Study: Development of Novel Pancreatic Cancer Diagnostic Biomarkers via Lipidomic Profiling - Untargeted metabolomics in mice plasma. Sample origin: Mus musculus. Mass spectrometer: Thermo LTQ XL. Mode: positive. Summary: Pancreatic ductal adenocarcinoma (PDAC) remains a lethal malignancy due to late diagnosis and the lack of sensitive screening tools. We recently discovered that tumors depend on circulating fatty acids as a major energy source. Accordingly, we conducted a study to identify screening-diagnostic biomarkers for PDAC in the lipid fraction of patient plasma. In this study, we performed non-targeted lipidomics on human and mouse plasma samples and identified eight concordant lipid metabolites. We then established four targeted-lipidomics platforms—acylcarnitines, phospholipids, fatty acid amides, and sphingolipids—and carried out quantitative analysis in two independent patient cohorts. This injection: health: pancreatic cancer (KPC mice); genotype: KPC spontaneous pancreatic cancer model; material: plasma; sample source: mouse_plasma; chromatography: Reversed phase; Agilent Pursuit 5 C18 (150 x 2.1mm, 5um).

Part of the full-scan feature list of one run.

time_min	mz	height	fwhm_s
3.89	214.252	2.1e6	8
3.91	255.242	1.2e7	4
3.91	301.139	2.0e6	8
3.91	309.249	1.7e6	3
3.91	281.171	1.0e6	8
3.94	546.353	1.3e6	3
3.95	522.352	3.3e6	3
3.97	122.125	8.2e5	3
3.99	991.669	8.4e5	2
4.02	496.337	4.9e7	8
4.02	518.319	5.1e6	8
4.03	377.264	6.5e6	9
4.04	337.272	8.4e6	5
4.04	355.282	8.2e6	7
4.04	280.262	2.6e6	5
4.04	231.250	1.7e6	4
4.07	242.246	2.1e6	2
4.08	522.352	1.6e7	5
4.10	372.309	3.5e6	4
4.10	544.335	1.8e6	3
4.15	269.257	5.8e6	4
4.15	318.314	3.1e6	11
4.16	316.320	3.1e6	9
4.20	256.262	2.3e7	5
4.20	325.309	6.6e6	13
4.20	283.262	2.5e6	5
4.21	230.247	1.0e7	21
4.21	279.158	3.0e6	24
4.21	365.301	4.2e6	13
4.22	510.353	2.5e6	4
4.22	313.272	2.3e6	3
4.26	149.023	1.8e6	7
4.27	282.278	3.9e7	5
4.27	304.260	4.5e6	5
4.28	270.278	3.0e6	5
4.30	228.231	3.0e7	5
4.31	379.280	6.5e6	4
4.31	339.288	6.3e6	4
4.31	357.298	3.4e6	4
4.32	353.264	2.0e6	2
4.32	301.140	2.3e6	23
4.37	283.273	8.4e7	4
4.37	240.267	5.3e6	4
4.37	565.539	2.1e6	2
4.38	337.281	2.1e7	3
4.39	353.255	1.8e6	2
4.41	546.350	6.6e6	6
4.43	79.075	1.4e6	6
4.44	524.368	2.9e7	6
4.49	298.309	7.5e6	3
4.54	242.247	7.3e6	4
4.54	228.195	3.6e6	4
4.55	270.278	1.8e7	4
4.59	297.289	7.4e6	4
4.63	371.100	4.7e6	6
4.63	351.297	2.5e6	2
4.63	546.351	2.1e6	2
4.64	413.264	1.6e7	7
4.64	284.293	1.4e7	6
4.64	332.293	2.4e6	2
4.65	306.275	4.3e6	2
4.67	149.023	5.0e6	13
4.67	279.158	3.9e6	20
4.70	391.283	2.9e7	13
4.70	473.315	8.9e6	4
4.70	496.338	1.6e6	6
4.71	371.314	1.4e7	6
4.71	310.309	7.5e6	4
4.71	393.296	5.1e6	10
4.71	525.372	2.2e6	6
4.75	312.325	4.8e6	5
4.77	256.262	7.3e7	5
4.77	298.309	2.6e6	4
4.83	377.296	2.1e6	4
4.84	311.304	6.9e7	6
4.84	365.312	9.3e6	5
4.85	268.299	3.9e6	5
4.85	381.286	1.7e6	5
4.86	621.601	2.1e6	4
4.93	419.306	1.3e6	3
4.96	326.340	1.1e7	5
4.98	179.063	3.2e6	30
4.99	445.117	1.6e6	5
4.99	280.262	1.4e6	4
4.99	282.278	1.2e6	13
4.99	462.144	1.2e6	3
5.00	79.075	8.6e5	9
5.02	270.278	9.0e6	5
5.03	298.309	2.5e7	5
5.04	320.291	1.3e6	3
5.06	312.324	2.1e6	6
5.06	340.356	8.5e5	2
5.07	104.106	1.1e6	5
5.10	505.343	1.4e6	4
5.10	301.139	1.4e6	14
5.17	458.343	1.2e6	3
5.18	435.358	4.8e7	6
5.18	323.233	4.7e6	6
5.18	869.710	1.8e6	2
5.18	211.108	1.7e6	4
5.18	360.322	6.1e6	7
5.18	98.984	2.8e6	6
5.19	338.340	3.9e7	6
5.19	407.384	9.9e6	10
5.19	457.339	4.8e6	7
5.25	340.355	9.2e6	5
5.26	366.321	3.3e6	6
5.28	284.293	9.9e7	6
5.28	279.158	2.3e6	17
5.29	391.282	2.3e6	10
5.29	259.189	2.1e6	54
5.29	149.022	1.8e6	16
5.31	421.323	5.8e6	4
5.31	405.328	2.8e6	4
5.35	298.309	2.8e6	8
5.36	419.343	1.1e6	2
5.37	340.319	9.2e5	3
5.49	400.341	1.2e6	14
5.52	448.345	4.4e6	20
5.52	463.316	3.8e6	16
5.52	341.267	9.6e5	5
5.55	308.293	2.8e6	5
5.56	425.360	5.1e7	15
5.56	666.637	9.9e5	3
5.56	281.210	4.4e6	17
5.56	155.069	1.4e6	10
5.57	313.236	1.6e6	18
5.59	447.342	1.6e7	20
5.59	242.283	7.0e6	15
5.63	683.635	1.1e6	8
5.64	396.418	1.2e6	7
5.66	682.631	2.5e6	13
5.69	326.340	9.5e5	2
5.72	155.069	1.1e6	5
5.79	322.309	8.8e5	3
5.84	258.278	5.7e7	33
5.84	442.352	7.8e6	5
5.84	301.139	2.4e6	29
5.84	312.324	2.2e6	5
5.84	149.022	1.3e6	31
5.88	281.171	1.2e6	22
5.90	701.556	1.1e6	5
5.90	79.075	7.1e5	39
5.91	260.284	6.1e5	26
5.95	135.101	6.5e5	24
5.97	284.293	5.2e5	23
5.98	391.282	9.1e5	25
5.98	536.428	6.6e5	15
5.98	413.264	5.3e5	8
6.02	209.050	6.2e5	23
6.03	256.262	5.0e5	21
6.11	195.035	5.1e5	16
6.11	368.350	9.3e5	12
6.13	756.550	9.0e5	7
6.15	757.555	4.0e5	3
6.16	806.566	5.3e5	5
6.21	424.449	1.2e6	5
6.26	115.229	4.3e5	3
6.29	782.566	2.0e6	6
6.29	921.725	4.2e5	2
6.30	685.432	9.2e5	7
6.31	145.847	6.5e5	3
6.32	663.450	6.9e6	6
6.32	920.720	6.4e5	5
6.32	354.371	5.2e5	4
6.33	115.235	5.8e5	3
6.35	703.571	6.5e6	4
6.35	104.106	7.6e5	4
6.38	806.565	2.2e6	8
6.41	379.352	7.9e6	9
6.44	179.063	2.7e5	13
6.45	259.189	3.2e5	6
6.47	145.826	3.0e5	4
6.47	115.220	3.6e5	5
6.52	782.566	2.1e6	6
6.53	145.839	2.0e5	3
6.56	115.228	3.2e5	5
6.56	145.833	2.6e5	4
6.56	77.135	2.1e5	7
6.56	808.581	3.0e5	3
6.61	760.571	2.8e5	12
6.72	145.835	1.7e5	2
6.78	195.035	2.5e5	8
6.81	135.101	2.4e5	13
6.82	433.322	4.4e5	7
6.83	780.547	2.2e5	15
6.84	209.050	3.9e5	12
6.84	179.063	2.9e5	11
6.85	259.189	4.2e5	11
6.89	452.480	1.4e6	10
6.90	281.171	3.3e5	8
6.93	784.581	1.7e6	8
6.94	758.565	4.0e6	9
6.94	370.353	3.3e6	9
6.94	782.565	6.9e5	7
6.95	810.597	5.3e5	4
6.97	281.171	5.1e5	9
6.98	369.349	1.2e7	9
6.98	115.253	7.4e5	3
6.98	371.356	4.4e5	6
6.99	104.106	6.0e5	13
7.02	768.586	6.5e5	5
7.03	301.139	1.0e6	12
7.03	772.581	6.8e5	5
7.03	149.022	4.9e5	16
7.05	259.202	6.7e5	4
7.05	279.157	5.3e5	15
7.08	115.250	3.2e5	3
7.08	284.293	2.9e5	19
7.09	272.293	1.3e6	24
7.10	834.596	7.8e5	6
7.11	734.566	4.9e5	6
7.18	760.582	2.0e6	6
7.18	782.563	2.0e5	2
7.24	259.189	2.7e5	9
7.29	810.596	1.5e6	7
7.31	185.092	3.3e5	26
7.33	143.045	2.8e5	14
7.40	809.582	1.3e5	2
7.48	786.596	2.1e6	22
7.53	115.264	3.3e5	5
7.55	421.399	4.9e5	10
7.58	259.281	5.0e5	11
7.62	808.578	3.1e5	18
7.63	143.045	2.7e5	6
7.66	122.125	2.9e5	3
7.71	259.263	5.5e5	4
7.75	812.611	4.1e5	9
7.76	284.293	2.7e5	3
7.76	480.511	4.9e6	11
7.84	157.082	4.2e5	22
7.86	284.293	3.2e5	5
7.89	104.106	6.9e5	30
7.89	79.075	5.5e5	45
7.98	259.189	1.1e6	15
7.98	259.265	6.7e5	4
7.98	391.282	4.9e5	23
7.98	195.035	4.5e5	28
7.99	508.543	4.6e5	6
8.01	143.045	6.7e5	23
8.05	494.526	8.2e5	22
8.07	270.314	8.5e6	16
8.13	788.613	9.5e5	11
8.23	104.106	6.6e5	6
8.32	391.282	4.5e5	4
8.34	104.106	7.9e5	8
8.43	286.309	4.0e7	58
8.43	461.353	9.5e5	16
8.52	143.045	5.5e5	2
8.67	647.456	1.7e6	10
8.77	508.542	6.5e6	13
8.79	143.045	6.0e5	9
8.84	259.189	1.2e6	3
8.87	104.106	9.2e5	7
8.96	259.203	1.2e6	12
8.97	391.282	7.8e5	43
9.05	463.445	2.0e7	9
9.13	522.558	6.8e5	6
9.14	259.205	8.5e5	3
9.18	813.682	9.9e5	13
9.42	433.321	5.0e5	3
9.49	369.350	1.3e6	46
9.49	104.106	7.9e5	7
9.62	104.106	8.2e5	18
9.62	272.293	6.1e5	49
9.68	279.158	1.6e6	536
9.75	258.278	6.3e6	156
9.75	259.189	1.3e6	4
9.75	259.269	1.0e6	4
9.79	149.022	1.4e6	486
9.83	259.281	1.1e6	113
9.95	259.265	8.8e5	3
10.03	536.574	4.2e6	17
10.10	601.546	8.9e5	9
10.26	391.282	1.0e6	484
10.26	494.527	7.4e5	6
10.37	393.296	6.1e5	4
10.47	171.098	5.3e5	6
10.80	171.098	5.8e5	7
10.81	259.202	1.4e6	100
10.81	578.620	7.1e5	7
10.96	393.295	6.5e5	5
10.98	383.814	9.4e5	19
11.03	482.951	9.2e5	119
11.06	115.014	5.1e5	4
11.22	461.354	1.1e6	105
11.41	115.014	5.6e5	19
11.47	483.453	5.2e5	8
11.51	259.189	1.4e6	393
11.62	115.014	5.3e5	5
11.67	369.350	1.3e6	31
11.75	629.577	1.1e6	16
12.07	393.295	6.8e5	131
12.07	522.558	8.9e5	11
12.77	606.652	4.7e5	4
12.92	282.174	5.5e5	37
13.29	393.296	5.7e5	5
13.37	369.349	5.4e6	41
13.40	696.574	1.7e6	45
13.44	115.014	7.1e5	102
13.49	533.523	8.5e6	18
13.51	695.570	3.6e6	39
13.92	171.098	7.6e5	391
14.11	83.046	6.2e5	5
14.19	282.174	5.3e5	11
14.45	414.266	5.0e5	4
14.56	158.963	5.9e5	7
14.57	414.266	4.9e5	4
14.93	393.295	8.1e5	106
14.93	282.174	5.6e5	55
15.05	365.301	1.1e6	241
15.05	158.963	5.8e5	30
15.06	301.139	8.1e6	476
15.06	281.171	4.0e6	479
15.06	413.264	2.1e6	444
15.55	672.573	1.9e6	41
15.58	671.570	4.0e6	39
15.59	393.295	6.2e5	12
15.72	369.349	4.6e6	47
16.14	561.555	1.5e6	22
16.25	282.174	5.8e5	5
16.33	143.045	1.3e6	413
16.45	83.046	5.8e5	3
16.54	309.202	1.0e6	480
16.59	414.267	4.7e5	3
16.59	472.485	4.6e5	3
16.82	393.295	7.7e5	94
16.83	185.092	1.5e6	399
16.83	83.046	6.7e5	10
16.94	115.014	7.7e5	216
17.05	209.051	1.2e6	549
17.05	414.267	5.1e5	10
17.20	414.267	4.9e5	5
17.29	195.035	7.5e5	20
17.33	391.282	3.9e5	3
17.37	288.289	3.9e5	6
17.51	294.937	7.1e5	13
17.52	362.924	5.9e5	12
17.53	226.950	3.5e6	13
17.53	158.963	2.3e6	14
17.54	90.976	1.2e6	14
17.54	83.046	1.1e6	16
17.54	134.117	5.7e5	12
17.54	118.122	5.4e5	14
17.64	288.920	4.2e5	2
17.65	220.933	5.4e5	6
17.68	152.946	6.0e5	15
17.70	279.157	3.8e5	3
17.73	191.045	6.7e5	4
17.73	274.974	5.2e5	5
17.74	145.016	7.7e6	10
17.74	205.074	6.2e6	11
17.74	189.096	3.9e6	8
17.74	129.039	9.8e5	7
17.74	177.042	8.6e5	10
17.74	191.022	7.7e5	5
17.74	116.985	4.2e5	6
17.75	161.065	1.1e6	7
17.75	163.027	5.4e5	10
17.82	185.092	3.7e5	34
17.83	143.045	3.3e5	14
17.98	369.350	3.3e5	22
18.24	149.022	4.8e5	30
18.24	195.035	3.6e5	81
18.24	115.269	3.1e5	3
18.44	149.041	3.7e5	9
18.49	149.022	4.8e5	3
18.50	121.121	1.6e7	80
18.50	149.116	2.9e5	8
18.70	149.116	2.9e5	12
18.78	152.946	3.3e5	71
18.83	149.023	5.2e5	2
18.88	149.035	5.1e5	7
19.03	149.022	6.0e5	6
19.06	149.116	3.3e5	14
19.08	121.122	1.5e7	21
19.17	149.116	3.0e5	8
19.33	149.116	3.1e5	14
19.47	149.034	5.9e5	2
19.50	121.121	1.6e7	21
19.55	149.022	7.1e5	6
